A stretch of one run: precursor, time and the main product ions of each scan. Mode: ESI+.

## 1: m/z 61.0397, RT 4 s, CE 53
51.200:36 61.040:999

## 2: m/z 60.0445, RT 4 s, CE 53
51.596:14 53.375:13 60.045:999

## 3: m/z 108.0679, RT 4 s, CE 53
50.061:661 61.975:862 88.921:959 95.957:999

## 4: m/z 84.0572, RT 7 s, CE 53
56.050:999 63.016:297

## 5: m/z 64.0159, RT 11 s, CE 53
52.503:906 55.945:824 57.297:999

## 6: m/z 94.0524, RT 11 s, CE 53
50.317:805 51.849:750 61.139:876 68.568:999 71.528:862

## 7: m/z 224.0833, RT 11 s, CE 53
56.943:817 72.937:814 90.948:301 113.964:320 125.016:999 131.974:212 150.093:174 207.057:244 219.997:182

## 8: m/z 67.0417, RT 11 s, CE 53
58.188:999

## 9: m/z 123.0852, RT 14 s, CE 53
63.000:103 80.050:168 95.061:205 95.069:225 123.086:999

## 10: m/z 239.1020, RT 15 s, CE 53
73.014:444 118.973:541 125.016:535 126.019:999 165.944:502 184.921:506 239.101:598

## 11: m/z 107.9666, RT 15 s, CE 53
67.402:894 68.216:880 74.794:888 82.596:981 96.043:999

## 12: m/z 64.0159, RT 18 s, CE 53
50.347:779 56.031:850 56.128:839 61.139:999

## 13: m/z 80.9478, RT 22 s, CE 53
53.998:150 54.034:999 62.273:42 66.572:39 72.374:54

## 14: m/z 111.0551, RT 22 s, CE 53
55.589:614 69.942:618 71.385:671 111.056:999

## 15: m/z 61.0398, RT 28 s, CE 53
61.040:999

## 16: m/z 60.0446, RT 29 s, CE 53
60.045:999 60.081:248

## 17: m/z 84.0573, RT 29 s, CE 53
56.050:999 79.099:416

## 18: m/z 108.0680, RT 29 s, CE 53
55.684:797 56.739:866 71.661:786 80.613:915 97.204:999

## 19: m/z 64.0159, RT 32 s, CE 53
59.823:783 64.019:999

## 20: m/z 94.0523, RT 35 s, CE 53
54.034:999 57.713:518 57.773:634 58.115:563 63.341:556 66.938:602 91.837:636

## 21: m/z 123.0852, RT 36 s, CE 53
63.070:107 71.002:98 80.050:113 91.948:91 95.061:115 95.068:119 123.086:999

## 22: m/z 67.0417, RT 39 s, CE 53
52.810:873 56.572:999

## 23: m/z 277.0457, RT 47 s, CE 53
61.469:821 66.191:864 82.599:872 105.206:884 110.448:854 112.861:878 140.324:821 142.207:999

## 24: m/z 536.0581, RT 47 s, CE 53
51.545:302 56.371:327 56.678:283 57.272:319 60.480:295 69.764:410 85.687:350 91.952:999 94.552:355 118.322:353 281.101:390 288.633:471 506.677:403

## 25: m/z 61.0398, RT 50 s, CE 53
60.131:23 61.040:999

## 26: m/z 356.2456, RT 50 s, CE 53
52.424:173 62.783:220 68.627:225 91.133:200 91.951:999 121.786:213 129.553:218 141.543:208 212.762:253 257.889:247

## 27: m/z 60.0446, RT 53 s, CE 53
54.690:17 60.045:999

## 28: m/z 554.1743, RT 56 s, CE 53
55.055:433 67.054:641 91.058:999 105.071:339 134.882:317 225.043:495 227.023:696 299.061:434 354.762:324 371.106:461

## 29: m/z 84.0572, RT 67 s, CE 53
53.637:404 56.050:999

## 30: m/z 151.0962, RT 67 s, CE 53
50.978:301 50.981:300 82.065:376 108.081:410 109.077:424 124.113:999 137.113:377

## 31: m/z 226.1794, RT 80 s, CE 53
65.457:540 77.884:490 80.839:491 99.112:469 108.363:623 117.321:513 127.013:999 145.621:588

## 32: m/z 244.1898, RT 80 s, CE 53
57.346:516 64.886:484 66.087:517 66.318:467 72.385:539 91.951:999 120.211:538 138.595:531

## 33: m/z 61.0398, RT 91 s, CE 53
61.040:999

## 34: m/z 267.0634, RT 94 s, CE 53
67.054:504 98.985:999 118.065:467 183.788:517

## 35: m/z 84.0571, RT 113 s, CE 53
50.667:289 53.877:271 56.050:999 59.421:292 75.520:280 75.865:288

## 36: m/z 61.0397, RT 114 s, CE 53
52.057:31 55.496:28 57.223:32 61.040:999

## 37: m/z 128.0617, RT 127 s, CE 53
55.055:91 72.972:66 78.047:125 85.076:103 90.042:85 102.047:171 128.062:999

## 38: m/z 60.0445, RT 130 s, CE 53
51.119:12 60.045:999

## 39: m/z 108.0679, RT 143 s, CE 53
50.073:837 57.522:886 62.387:899 63.225:999

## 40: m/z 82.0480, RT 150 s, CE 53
69.492:999

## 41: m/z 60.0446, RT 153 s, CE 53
56.391:13 60.045:999

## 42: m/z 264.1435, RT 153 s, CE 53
77.027:923 86.096:920 140.879:999 192.099:833

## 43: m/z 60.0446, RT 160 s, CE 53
53.627:903 55.907:999

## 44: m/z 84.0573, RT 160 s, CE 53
56.050:999 75.031:251 81.954:242

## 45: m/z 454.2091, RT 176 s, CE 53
60.646:263 66.814:311 122.616:283 125.016:999 164.375:336 180.237:273

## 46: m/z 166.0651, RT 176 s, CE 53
59.063:52 61.002:47 63.023:41 65.039:22 72.984:22 89.039:293 90.047:109 99.000:153 125.016:999

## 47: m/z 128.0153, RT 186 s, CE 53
64.027:112 78.047:363 90.042:591 91.050:177 91.951:113 100.852:91 102.000:138 102.047:675 126.047:101 128.016:999

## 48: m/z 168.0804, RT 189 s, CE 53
63.023:40 65.039:21 89.039:259 90.047:100 100.997:142 127.013:999

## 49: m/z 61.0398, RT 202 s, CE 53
61.040:999

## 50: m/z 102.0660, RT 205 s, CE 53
61.040:999

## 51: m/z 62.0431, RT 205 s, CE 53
62.037:555 62.043:999

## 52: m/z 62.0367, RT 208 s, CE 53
62.037:607 62.043:999

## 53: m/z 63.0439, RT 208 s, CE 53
63.044:999

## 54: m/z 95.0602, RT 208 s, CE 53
54.034:999

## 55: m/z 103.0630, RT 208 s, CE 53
61.040:999 62.037:287 62.043:469

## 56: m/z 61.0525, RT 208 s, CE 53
61.040:999

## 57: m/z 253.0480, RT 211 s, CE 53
55.187:730 91.739:899 95.914:945 105.675:957 188.616:999

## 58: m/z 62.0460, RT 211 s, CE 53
62.037:673 62.043:999

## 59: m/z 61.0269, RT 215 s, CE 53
61.040:999

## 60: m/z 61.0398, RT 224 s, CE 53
61.040:999

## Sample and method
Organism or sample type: Rattus norvegicus
Instrument: Thermo Q Exactive Orbitrap
Preparation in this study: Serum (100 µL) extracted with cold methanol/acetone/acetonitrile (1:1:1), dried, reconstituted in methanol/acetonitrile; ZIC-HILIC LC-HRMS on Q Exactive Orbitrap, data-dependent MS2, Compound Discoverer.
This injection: dose: 15 mg/kg/day; treatment: fluoxetine; time: 3 weeks treatment; health: chronic social isolation (depression model); material: serum
Dataset: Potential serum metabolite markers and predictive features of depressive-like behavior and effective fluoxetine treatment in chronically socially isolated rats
